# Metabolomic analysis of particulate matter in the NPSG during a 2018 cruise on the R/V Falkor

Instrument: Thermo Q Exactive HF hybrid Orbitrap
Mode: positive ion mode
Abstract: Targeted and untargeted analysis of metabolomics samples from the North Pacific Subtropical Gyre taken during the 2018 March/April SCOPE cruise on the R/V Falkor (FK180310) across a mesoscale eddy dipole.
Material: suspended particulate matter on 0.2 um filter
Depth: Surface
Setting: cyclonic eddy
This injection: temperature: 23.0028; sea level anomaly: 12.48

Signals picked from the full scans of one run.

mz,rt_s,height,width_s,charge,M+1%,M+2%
113.096,1010,4.2e4,55,-,-,-
249.185,1010,4.0e4,14,-,-,-
270.012,1011,7.1e4,287,-,-,-
127.112,1011,3.9e4,15,-,-,-
149.133,1011,3.7e4,89,-,-,-
153.102,1014,3.9e4,53,-,-,-
313.164,1015,4.0e4,14,-,-,-
297.049,1015,3.9e4,30,-,-,-
183.033,1015,3.8e4,12,-,-,-
94.546,1016,2.4e5,16,-,-,-
125.986,1016,4.2e4,11,-,-,-
140.107,1016,4.0e4,33,-,-,-
87.045,1017,4.0e4,37,-,-,-
143.154,1018,4.6e4,83,-,-,-
374.217,1019,4.2e4,52,-,-,-
153.127,1019,3.7e4,30,-,-,-
290.269,1021,5.0e4,277,-,-,-
88.076,1022,2.9e5,418,-,-,-
85.077,1022,2.9e5,4,-,-,-
103.087,1022,2.7e5,4,-,-,-
96.958,1022,2.5e5,4,-,-,-
89.072,1022,2.4e5,4,-,-,-
112.087,1022,2.1e5,4,-,-,-
115.087,1022,1.7e5,86,-,-,-
140.082,1022,1.6e5,4,-,-,-
113.071,1022,1.4e5,6,-,-,-
117.103,1022,9.7e4,5,-,-,-
267.977,1022,6.8e4,33,-,-,-
136.087,1022,6.4e4,10,-,-,-
138.066,1022,6.0e4,6,-,-,-
236.953,1022,4.3e4,13,-,-,-
183.078,1023,5.7e4,33,-,-,-
181.048,1025,7.3e4,286,-,-,-
272.149,1025,3.9e4,5,-,-,-
94.546,1026,2.5e5,24,-,-,-
437.997,1027,5.6e4,227,-,-,-
229.107,1027,4.6e4,56,-,-,-
313.164,1027,3.8e4,12,-,-,-
85.077,1028,2.1e5,4,-,-,-
227.018,1028,1.3e5,328,-,-,-
272.186,1028,4.9e4,31,-,-,-
414.981,1028,4.1e4,11,-,-,-
328.978,1030,6.4e4,319,-,-,-
352.980,1031,4.0e4,20,-,-,-
95.049,1032,6.8e4,8,-,-,-
178.123,1032,5.2e4,72,-,-,-
154.005,1033,4.1e4,71,-,-,-
496.918,1033,4.1e4,95,-,-,-
228.131,1034,4.2e4,15,-,-,-
184.181,1034,3.7e4,14,-,-,-
261.134,1035,3.7e4,16,-,-,-
167.071,1035,3.7e4,16,-,-,-
341.196,1036,4.4e4,69,-,-,-
232.191,1036,4.1e4,19,-,-,-
220.118,1036,3.9e4,48,-,-,-
130.967,1039,9.4e4,354,-,-,-
127.112,1039,4.0e4,46,-,-,-
94.547,1040,2.2e5,18,-,-,-
212.986,1040,7.4e4,195,-,-,-
132.965,1040,4.1e4,42,-,-,-
83.050,1040,4.1e4,110,-,-,-
271.008,1041,7.5e4,297,-,-,-
224.037,1041,3.8e4,26,-,-,-
95.546,1042,3.9e4,8,-,-,-
95.050,1043,6.6e4,8,-,-,-
366.212,1043,3.7e4,11,-,-,-
257.933,1045,5.1e4,17,-,-,-
199.006,1046,1.7e5,334,-,-,-
106.066,1047,3.7e4,23,-,-,-
112.062,1048,6.8e4,17,-,-,-
96.056,1048,4.1e4,16,-,-,-
95.050,1049,7.1e4,5,-,-,-
184.057,1049,5.3e4,146,-,-,-
94.546,1050,2.6e5,29,-,-,-
168.044,1050,1.4e5,365,-,-,-
70.066,1050,9.9e4,44,-,-,-
112.087,1050,4.6e4,102,-,-,-
223.097,1050,4.0e4,56,-,-,-
136.022,1052,4.1e4,37,-,-,-
231.123,1052,3.8e4,51,-,-,-
352.233,1052,3.7e4,30,-,-,-
125.020,1053,4.3e4,34,-,-,-
266.160,1053,3.9e4,13,-,-,-
95.049,1054,6.7e4,7,-,-,-
167.071,1055,5.3e4,26,-,-,-
158.015,1056,1.7e5,283,-,-,-
73.077,1056,3.9e4,30,-,-,-
142.002,1057,5.0e4,211,-,-,-
158.027,1057,4.1e4,34,-,-,-
107.050,1057,3.7e4,41,-,-,-
165.051,1060,1.9e5,362,-,-,-
215.092,1060,8.7e4,607,-,-,-
160.013,1060,5.4e4,214,-,-,-
216.086,1060,3.7e4,27,-,-,-
228.159,1060,3.7e4,26,-,-,-
172.133,1060,7.3e4,397,-,-,-
325.202,1060,4.5e4,8,-,-,-
177.091,1060,4.2e4,67,-,-,-
119.069,1060,4.0e4,45,-,-,-
220.118,1061,3.7e4,13,-,-,-
